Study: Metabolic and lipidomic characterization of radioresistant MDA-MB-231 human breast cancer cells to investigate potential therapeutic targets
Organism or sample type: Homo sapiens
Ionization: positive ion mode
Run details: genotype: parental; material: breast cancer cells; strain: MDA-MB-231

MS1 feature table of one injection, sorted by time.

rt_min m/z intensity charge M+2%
1.18 758.1 2.1e4 - -
1.18 789.5 2.5e4 - -
1.18 772.7 1.7e4 - -
1.19 577.6 1.9e4 - -
1.19 830.7 1.5e4 - -
1.19 533.2 1.5e4 - -
1.19 1013.9 2.6e4 - -
1.19 816.5 2.3e4 - -
1.19 832.1 2.2e4 - -
1.19 775.0 2.1e4 - -
1.19 607.0 2.0e4 - -
1.19 641.3 1.8e4 - -
1.19 773.3 1.6e4 - -
1.19 1099.8 1.5e4 1 -
1.19 1054.5 1.5e4 - -
1.19 595.3 2.8e4 - -
1.19 774.7 2.6e4 - -
1.19 797.5 1.9e4 - -
1.19 590.9 1.9e4 - -
1.19 613.9 1.7e4 - -
1.19 642.1 1.4e4 - -
1.19 532.2 2.4e4 - -
1.19 579.5 1.9e4 - -
1.19 773.8 1.6e4 - -
1.19 630.9 1.5e4 - -
1.19 730.6 1.5e4 - -
1.20 718.5 2.8e4 1 -
1.20 796.8 2.4e4 - -
1.20 735.5 2.2e4 - -
1.20 799.0 2.1e4 - -
1.20 625.9 1.9e4 - -
1.20 895.7 1.9e4 - -
1.20 626.3 1.9e4 - -
1.20 809.5 1.9e4 - -
1.20 1043.1 1.8e4 - -
1.20 704.2 1.6e4 - -
1.20 773.2 1.6e4 - -
1.20 684.9 1.6e4 - -
1.20 598.7 1.5e4 - -
1.20 733.6 2.6e4 - -
